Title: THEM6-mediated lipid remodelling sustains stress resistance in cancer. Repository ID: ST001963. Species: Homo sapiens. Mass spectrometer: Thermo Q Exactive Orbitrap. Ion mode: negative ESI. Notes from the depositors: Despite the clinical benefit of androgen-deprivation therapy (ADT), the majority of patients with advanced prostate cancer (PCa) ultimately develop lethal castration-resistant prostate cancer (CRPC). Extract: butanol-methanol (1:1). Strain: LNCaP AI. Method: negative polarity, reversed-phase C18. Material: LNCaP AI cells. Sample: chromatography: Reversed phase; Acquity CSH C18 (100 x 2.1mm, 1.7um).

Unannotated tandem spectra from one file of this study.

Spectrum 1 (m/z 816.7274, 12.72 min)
681.6007,32 664.0922,32
652.4791,29 584.7478,39
566.7363,65 562.1991,37
548.7310,31 538.0670,31
198.9181,38 96.9698,100
78.9586,28

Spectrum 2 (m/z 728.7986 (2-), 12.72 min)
1369.6910,9 874.0997,8
603.5364,7 576.8021,36
434.8627,34 346.1395,7
336.8872,100 318.8778,12
297.8008,8 293.3660,7
234.3601,7 194.9468,38
176.9357,14 156.2251,7

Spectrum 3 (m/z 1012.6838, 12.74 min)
718.7469,100 584.7468,75
539.3906,75 374.7325,67
322.8532,79 180.9491,69
96.9695,85

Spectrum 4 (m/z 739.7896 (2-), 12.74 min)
933.3018,14 843.8660,13
794.7489,13 754.8840,14
696.7643,63 598.7874,64
534.6300,13 405.2868,12
331.9879,12 314.9069,12
216.9283,23 194.9469,100
176.9361,43 150.3010,13

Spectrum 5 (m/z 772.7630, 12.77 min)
576.8028,34 558.7952,15
540.7854,22 497.4204,11
478.8297,90 460.8183,100
442.8072,96 438.8379,11
424.7973,62 296.9527,10
216.9280,20 194.9460,38
176.9359,41 96.9697,65

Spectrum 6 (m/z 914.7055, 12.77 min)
620.7728,43 584.7515,38
566.7375,61 482.8033,32
437.8604,39 411.0590,31
246.0260,26 216.9301,35
198.9192,30 148.9750,24
113.8475,26 96.9697,100
91.8863,24 78.9586,26

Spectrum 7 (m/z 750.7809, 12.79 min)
476.7650,6 456.8468,100
438.8349,55 420.8245,55
402.8148,21 336.8864,11
318.8770,12 233.2904,6
216.9284,14 198.9178,12
194.9463,49 176.9363,28
96.9695,51 78.9588,9

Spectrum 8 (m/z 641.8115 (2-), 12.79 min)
696.7620,53 598.7934,64
580.7808,46 562.7628,15
544.7578,41 460.8153,8
401.0842,8 245.6770,11
216.9279,17 197.9650,9
194.9469,100 177.1153,9
176.9360,60 96.9696,83

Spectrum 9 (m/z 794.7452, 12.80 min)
598.7815,23 595.2814,20
580.7775,32 562.7664,74
544.7545,71 526.7455,90
523.8189,20 464.7919,29
303.7710,23 249.0335,19
216.9285,24 194.9454,23
176.9361,24 96.9697,100

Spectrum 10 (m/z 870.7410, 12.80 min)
735.5175,27 632.2871,31
576.8071,98 518.9639,26
478.8285,57 460.8177,100
442.8078,93 329.1097,26
315.3482,25 219.7549,24
194.9468,95 96.9696,50
75.0058,20 72.9479,22

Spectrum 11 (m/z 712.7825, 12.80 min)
629.8240,12 621.9270,14
599.9674,12 578.6737,13
519.1735,14 282.1795,12
205.9639,11 194.9469,74
176.9361,47 164.1700,12
112.0244,12 96.9696,100
87.8913,13 78.9588,18

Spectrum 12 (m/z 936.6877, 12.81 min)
719.7889,63 702.8870,52
668.6940,100 373.1073,58
354.8893,57 262.7964,53
126.9032,48 96.9692,55

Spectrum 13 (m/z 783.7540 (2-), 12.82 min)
1107.4712,77 1095.3059,70
667.4485,57 381.5410,57
299.3253,56 295.1218,47
216.9295,52 194.9465,100
184.5341,38 176.9357,94

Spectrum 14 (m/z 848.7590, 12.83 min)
646.5075,16 602.8751,17
478.2784,16 456.8489,100
438.8358,28 395.3939,16
349.6894,18 216.9288,21
194.9467,77 176.9363,24
165.9072,15 150.0297,14
96.9696,59 85.0291,13

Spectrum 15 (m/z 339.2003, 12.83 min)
339.2002,100 294.3593,2
207.1946,2 198.9192,3
183.0125,3 156.9716,3
138.9751,3 105.9619,2
99.8549,3 96.9699,3

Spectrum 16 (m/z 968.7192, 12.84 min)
576.8066,100 478.8247,23
460.8206,31 456.2858,15
194.9470,25 114.8394,14
111.8808,16 101.9888,18
96.9696,35 73.0142,13

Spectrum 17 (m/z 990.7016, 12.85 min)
824.3691,18 598.7889,100
562.7715,26 544.7527,23
470.3134,19 243.1134,16
238.8044,16 194.9467,31
138.8234,17 129.9059,16
96.9697,21

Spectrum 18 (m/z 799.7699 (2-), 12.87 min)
835.7346,19 816.7245,75
758.6284,19 718.7463,100
700.7353,23 600.7654,17
538.3081,17 459.8869,16
408.1213,15 375.9558,16
320.5938,16 194.9461,90
176.9357,69 159.8207,13

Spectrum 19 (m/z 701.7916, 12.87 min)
539.2054,13 206.0262,12
194.9468,100 192.0875,11
177.1826,11 176.9361,26
176.1426,11 96.9695,77
78.9587,18

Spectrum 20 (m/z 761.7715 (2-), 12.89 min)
1265.7982,20 838.7078,96
740.7261,24 722.7291,29
704.6978,19 336.8623,16
279.0664,13 194.9469,100
176.9359,52 148.1815,13
120.5102,14 113.5707,12

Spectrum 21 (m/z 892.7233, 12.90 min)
608.4744,24 598.7913,100
562.7660,32 544.7578,94
194.9470,35 96.9696,41
84.8811,22 67.0693,19

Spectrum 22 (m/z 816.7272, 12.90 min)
654.5712,57 608.1055,62
566.7406,54 538.4590,55
194.9459,57 146.1326,42
139.9230,50 96.9697,100
67.9330,46 62.9797,46

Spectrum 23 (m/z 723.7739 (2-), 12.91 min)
860.6861,25 806.6519,24
762.7047,27 726.6824,25
523.9222,14 417.4814,18
216.9294,18 194.9465,72
176.9361,100 153.2711,13

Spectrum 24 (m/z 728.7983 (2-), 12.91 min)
1431.1055,10 862.2059,9
576.8021,16 434.8640,41
349.0291,9 336.8877,100
318.8757,12 205.7268,9
194.9465,33 175.6247,10
174.9935,8 173.3335,9
159.2720,9 113.4857,9

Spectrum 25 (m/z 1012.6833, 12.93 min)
755.3379,61 718.7505,75
559.2903,51 316.9030,56
217.0139,48 176.9370,51
96.9693,100 86.9569,44

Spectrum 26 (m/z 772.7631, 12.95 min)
576.8044,37 558.7972,12
540.7859,14 522.7762,13
478.8270,54 460.8174,70
442.8080,100 436.7460,9
424.7967,38 286.1093,8
216.9271,11 194.9459,13
176.9359,27 96.9695,46

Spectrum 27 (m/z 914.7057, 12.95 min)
755.8707,55 682.7193,51
642.5711,53 620.7671,58
602.7596,100 584.7479,69
566.7382,77 337.7864,48
198.9182,61 176.9368,55
167.1288,46 109.0106,50
96.9695,95 86.1039,45

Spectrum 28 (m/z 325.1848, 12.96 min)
325.1848,100 183.0120,3
91.3244,4

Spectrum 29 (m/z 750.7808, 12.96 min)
456.8470,100 438.8337,53
420.8255,81 402.8158,31
358.8710,10 336.8858,10
318.8771,14 269.9317,9
216.9290,12 201.1957,8
194.9467,40 176.9367,33
96.9697,55 78.9586,10

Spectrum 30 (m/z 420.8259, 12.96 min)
357.1016,22 322.8900,21
203.5604,20 203.5408,21
112.4733,20 95.1683,23
91.3172,43 80.9648,100
61.6456,18 55.1324,20

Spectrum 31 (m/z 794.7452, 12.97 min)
762.8624,21 580.7762,39
562.7660,38 544.7529,77
526.7460,100 520.0067,21
464.7898,29 216.9289,43
201.0705,18 198.9180,29
194.9474,18 176.9355,19
96.9696,41 78.9586,23

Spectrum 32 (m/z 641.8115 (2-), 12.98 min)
696.7629,47 598.7876,74
580.7781,41 576.8041,15
562.7674,31 544.7574,34
500.8108,12 460.8114,10
314.9053,14 216.9287,32
194.9465,100 176.9364,64
96.9695,77 91.3250,18

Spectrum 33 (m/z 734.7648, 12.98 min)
388.7902,14 322.3134,13
216.9284,21 176.9366,25
96.9694,100 87.8685,12
78.9587,17 71.9889,12

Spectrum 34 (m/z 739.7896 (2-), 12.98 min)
1295.9985,10 855.6068,13
806.5679,9 696.7637,62
598.7873,41 500.8098,10
346.8749,9 314.9079,10
194.9467,100 182.2867,8
176.9359,18 146.7725,9
131.6715,8 130.6750,10

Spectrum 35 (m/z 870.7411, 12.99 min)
779.6248,22 609.3433,23
576.8098,45 522.7863,21
478.8282,48 460.8202,93
442.8075,41 194.9461,38
193.0276,19 176.9365,43
108.9447,18 96.9694,100
87.8639,23 86.0531,17

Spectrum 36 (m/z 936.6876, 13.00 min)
686.7058,88 650.6776,70
154.1497,56 96.9695,100
78.9587,91 70.1018,52
68.9660,45

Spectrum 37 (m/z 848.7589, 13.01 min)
837.5541,17 670.1578,18
554.8237,18 497.8853,20
456.8452,100 438.8360,30
420.8273,28 363.7179,15
216.9290,18 194.9468,91
176.9363,24 96.9695,30

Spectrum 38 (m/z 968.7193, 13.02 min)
897.0901,14 797.8218,15
576.8071,100 478.8315,24
460.8188,21 316.1886,13
194.9466,25 176.9370,13
165.0049,12 96.9695,20
71.0842,12

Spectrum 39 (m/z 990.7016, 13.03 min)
598.7869,100 562.7721,34
544.7534,43 307.9668,24
249.7598,25 244.2050,24
194.9468,26 176.9364,32
157.0618,21 141.0468,22
100.9803,22 96.9696,27
70.9731,20

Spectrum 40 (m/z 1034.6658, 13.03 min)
686.6954,89 668.6960,100
633.4829,78 426.4783,83
169.1466,83 142.8521,89
112.1433,67 94.1227,72
86.8811,82 85.9982,70
78.9587,96

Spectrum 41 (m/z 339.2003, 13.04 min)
339.2002,100 302.8710,6
200.9227,3 87.9341,3

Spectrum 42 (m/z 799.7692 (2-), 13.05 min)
1325.7325,27 950.8051,27
816.7275,91 718.7516,75
615.8926,22 571.0961,21
504.5910,22 299.3596,16
194.9460,100 176.9360,88
137.5822,11 117.0747,10

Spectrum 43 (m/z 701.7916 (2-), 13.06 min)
816.7369,17 718.7500,68
682.7271,15 664.7115,11
646.7004,12 629.2830,9
620.7703,20 396.8933,9
314.9024,12 216.9283,17
216.4581,10 194.9464,84
176.9364,70 96.9695,100

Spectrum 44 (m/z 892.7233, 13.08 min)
880.3831,20 713.9460,21
637.9695,18 598.7886,100
580.7765,37 562.7696,25
544.7568,67 526.7455,62
482.8023,23 198.9191,27
120.0404,17 106.0934,18
96.9697,82 78.9587,21

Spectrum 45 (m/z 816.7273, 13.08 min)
584.7510,100 566.7380,79
350.6826,59 165.8532,57
96.9700,62

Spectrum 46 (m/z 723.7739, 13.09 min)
432.0281,13 335.1678,12
318.2673,12 216.9295,15
194.9471,44 176.9357,22
96.9699,100 78.9587,17

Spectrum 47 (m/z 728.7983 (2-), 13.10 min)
778.0235,14 753.8654,13
576.8053,44 540.2803,13
537.8829,14 434.8645,61
336.8884,100 336.8531,13
318.8769,18 194.9473,48
188.9970,11 176.9361,22
154.8055,12 125.8960,10

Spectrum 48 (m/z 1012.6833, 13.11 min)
802.4738,81 271.7025,62
257.2069,69 194.9472,82
149.0665,66 148.0093,75
112.9932,63 96.9698,100

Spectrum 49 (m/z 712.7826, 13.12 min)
573.5905,14 319.0340,14
216.9278,18 194.9466,77
176.9365,61 136.9561,12
96.9697,100 84.9099,11
62.9362,10 62.0435,10

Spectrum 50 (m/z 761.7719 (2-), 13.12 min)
838.7085,58 740.7269,48
722.7218,41 704.7044,23
686.6961,24 318.2379,13
216.9281,14 194.9468,100
176.9359,76

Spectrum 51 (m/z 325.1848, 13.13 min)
325.1847,100 216.7529,1
183.0124,2 135.8244,1
73.0454,1

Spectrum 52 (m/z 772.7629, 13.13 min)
576.8105,15 558.7960,16
540.7838,14 522.7780,14
478.8260,79 460.8186,82
456.0935,11 442.8062,100
424.7940,70 234.8757,12
194.9471,36 176.9370,30
96.9696,46 78.9587,11

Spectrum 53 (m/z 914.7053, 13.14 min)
743.4342,61 620.7684,87
602.7585,91 584.7501,60
566.7365,69 473.1794,51
377.0430,48 216.9290,53
99.8582,60 96.9695,100
78.9589,81

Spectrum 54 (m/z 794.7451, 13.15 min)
598.7873,29 580.7760,35
544.7565,90 526.7443,46
482.8015,28 464.7857,42
289.8847,23 198.9165,20
194.9462,23 107.9588,18
96.9697,100 78.9587,19
63.0433,17

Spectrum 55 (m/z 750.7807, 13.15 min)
456.8470,100 438.8347,58
420.8246,71 402.8158,24
394.2566,7 336.8890,10
318.8772,27 314.9037,8
216.9285,49 194.9469,44
176.9360,26 173.9261,7
96.9697,49 70.0418,6

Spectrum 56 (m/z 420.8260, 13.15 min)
182.7175,16 158.3512,14
130.0583,14 117.2597,14
91.3167,100 87.8645,16
86.3960,13 80.9648,84
66.6426,14 61.7570,12
58.4814,12

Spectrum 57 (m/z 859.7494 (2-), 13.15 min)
1541.5386,23 1378.1438,21
1330.1228,19 936.6805,28
874.1537,23 838.7112,58
740.7334,73 738.5345,18
723.5365,18 704.7132,25
402.9611,16 364.7452,15
194.9466,100 176.9358,26

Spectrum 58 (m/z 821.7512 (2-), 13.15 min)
958.6670,76 860.6899,37
838.7011,25 831.1448,24
823.5689,23 627.8482,21
391.2124,24 334.3424,21
265.8761,22 249.0652,16
216.9280,27 198.9185,16
194.9468,100 176.9364,32

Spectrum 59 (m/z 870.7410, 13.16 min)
576.8025,91 558.8003,27
478.8272,100 460.8142,44
442.8079,94 307.3230,25
194.9472,70 96.9697,86
69.9613,22

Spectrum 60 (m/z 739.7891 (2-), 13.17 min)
870.8365,19 696.7696,75
598.7867,72 317.1189,15
300.4547,16 287.2246,16
232.8555,15 216.9280,16
194.9469,100 176.9353,54
166.2424,14 158.1472,13
130.5878,17

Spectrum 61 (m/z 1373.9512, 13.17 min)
1373.9459,69 671.4697,40
645.4496,40 518.8485,11
472.7393,11 417.2398,15
389.2061,13 381.2090,10
363.1915,31 341.7694,11
281.2489,100 253.2184,87
227.2024,93 152.9960,83

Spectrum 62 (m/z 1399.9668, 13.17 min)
1399.9565,45 1174.9552,6
671.4691,56 643.4250,7
500.3390,6 417.2415,11
407.2208,9 389.2098,31
281.2486,75 253.2175,100
228.9427,6 203.7807,5
152.9962,38 96.9697,6

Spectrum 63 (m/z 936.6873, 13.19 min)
686.7036,100 668.6898,81
608.5621,76 559.1550,81
331.0832,72 170.1850,75
131.1144,65 96.9687,71

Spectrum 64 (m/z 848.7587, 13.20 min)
456.8448,100 438.8356,19
420.8242,26 300.1138,13
294.2586,15 194.9465,58
176.9368,14 96.9691,37

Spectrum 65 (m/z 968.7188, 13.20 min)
844.0769,25 720.3569,25
576.8049,100 534.2562,24
478.8263,25 257.9911,23
194.9464,45 176.9363,36
147.1907,21 126.8312,20
96.9697,40

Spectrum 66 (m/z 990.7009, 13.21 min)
598.7866,100 544.7539,50
163.8258,22 154.0119,21
96.9697,37 73.1059,18

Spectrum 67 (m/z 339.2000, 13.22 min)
339.2003,100 201.0219,2
106.9362,2 96.9698,2
81.0356,2 78.9586,4

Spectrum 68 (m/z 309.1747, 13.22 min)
309.1755,100 256.8783,4
96.9602,5 91.3172,6
89.5638,3 73.7885,3
63.1041,3 59.4601,3
56.7529,2 54.3070,2
52.3792,3

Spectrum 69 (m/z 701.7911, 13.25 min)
614.9936,13 463.6955,15
389.1970,13 372.7842,18
297.7238,16 247.1191,11
216.9277,22 194.9464,100
176.9357,59 117.0484,12
112.8875,13 96.9696,98

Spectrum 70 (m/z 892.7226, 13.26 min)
598.7867,100 580.7759,63
562.7667,24 544.7533,36
279.8327,18 211.0981,19
140.1357,17 96.9695,21

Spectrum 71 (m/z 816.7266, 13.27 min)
584.7524,98 566.7324,100
319.8857,61 198.9186,62
196.9113,55 165.1349,65
96.9694,85 77.9054,52
56.8912,51

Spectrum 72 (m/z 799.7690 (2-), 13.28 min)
815.7527,20 718.7494,72
493.7553,17 462.5059,20
459.7990,18 346.5810,14
225.2991,15 216.9270,17
194.9466,100 176.9354,31
161.6944,11 147.0379,10

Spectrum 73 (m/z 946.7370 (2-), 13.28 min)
1676.4475,17 646.7538,14
554.8223,30 456.8484,100
379.2035,14 323.0162,12
318.6023,11 316.9952,10
279.7482,14 259.4280,10
230.6431,10 194.9470,12
170.5500,8 133.6572,7

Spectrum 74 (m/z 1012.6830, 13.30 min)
584.7528,64 387.6413,44
366.4883,42 310.4501,47
221.6604,38 209.4515,39
91.3249,100 88.7472,36
76.0035,34

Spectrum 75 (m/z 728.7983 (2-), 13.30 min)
1448.0731,16 1366.4822,15
1094.2109,15 1038.6735,14
670.4659,13 576.8125,19
434.8642,56 410.9825,12
336.8879,100 318.8758,17
275.5058,12 216.9290,13
194.9470,48 137.6474,11

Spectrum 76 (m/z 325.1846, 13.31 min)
325.1846,100 183.0122,1
181.1410,1 124.8798,1
92.1012,1

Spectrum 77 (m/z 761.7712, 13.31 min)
696.5291,16 524.2390,18
369.0854,15 297.9604,15
194.9465,100 176.9365,82
142.1210,13 110.1393,13
96.9696,83 60.0119,11

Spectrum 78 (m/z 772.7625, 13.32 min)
762.4555,10 666.1696,10
576.8046,18 538.6731,9
522.7740,9 478.8303,63
461.9537,10 460.8192,64
455.9719,9 442.8080,100
424.7981,41 194.9470,31
162.9242,8 96.9696,47

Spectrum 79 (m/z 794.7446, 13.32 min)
652.0427,23 637.8140,24
580.7792,36 544.7553,47
526.7441,100 493.5376,21
266.9637,20 265.0187,22
187.0716,25 171.8117,18
152.0696,20 99.9927,21
96.9697,89

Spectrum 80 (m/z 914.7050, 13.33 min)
664.7179,100 584.7545,94
566.7353,87 433.8327,65
315.0005,61 176.9366,74
96.9694,89 72.0698,54
70.9838,55

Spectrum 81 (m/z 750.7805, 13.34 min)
543.6174,7 542.4849,8
456.8471,100 438.8356,44
420.8259,77 402.8162,12
350.7614,7 318.8775,14
216.9292,11 194.9462,51
176.9356,28 143.9765,8
96.9695,56 78.9587,7

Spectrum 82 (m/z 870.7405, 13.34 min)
576.8046,82 543.0637,23
478.8290,34 460.8193,85
447.3051,22 442.8038,100
275.7532,25 244.1838,22
216.9268,34 194.9462,35
176.9363,41 96.9695,82
72.8911,18 69.9984,17

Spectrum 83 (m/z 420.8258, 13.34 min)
325.8346,22 316.3528,20
165.0112,17 154.8399,17
105.9572,18 80.9650,100

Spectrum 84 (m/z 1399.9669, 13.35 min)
1399.9656,100 784.0183,13
764.1440,12 671.4603,16
417.2401,15 394.4048,12
281.2486,93 279.2332,23
255.2330,14 253.2187,68
219.8373,11 154.1493,13
152.9960,92 96.9695,15

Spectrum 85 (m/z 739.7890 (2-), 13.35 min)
696.7631,57 598.7880,41
576.7968,13 484.1198,12
469.5116,12 252.1107,11
194.9468,100 183.3905,11
176.9363,54

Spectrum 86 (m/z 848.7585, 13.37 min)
798.0273,16 456.8468,100
438.8368,27 420.8235,27
383.1709,14 194.9465,80
176.9365,28 114.0175,13
96.9695,28 89.9531,14

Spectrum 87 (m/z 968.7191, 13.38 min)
576.8053,100 493.1701,21
478.8300,65 460.8161,33
380.0043,17 194.9459,71
182.1811,20 176.9358,32
139.9970,16 120.1435,21
96.9694,78 91.1092,16
88.1130,18

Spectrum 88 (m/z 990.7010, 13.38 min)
598.7877,100 562.7641,36
541.5390,25 382.0295,22
362.8261,25 304.8945,20
96.9696,33 89.1156,19

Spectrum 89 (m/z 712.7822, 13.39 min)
528.9053,11 309.1890,12
216.9285,14 194.9464,40
176.9366,49 96.9698,100
92.8673,9 78.9585,11
75.0460,11 68.9585,8

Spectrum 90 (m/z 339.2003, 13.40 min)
339.2000,100 314.8190,3
200.9229,3 198.1611,3
195.7707,2 193.9109,2
183.0120,3 173.9113,2
96.9696,4 78.9591,3

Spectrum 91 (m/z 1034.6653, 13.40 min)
234.1928,85 230.0199,94
139.9283,100 82.0004,83
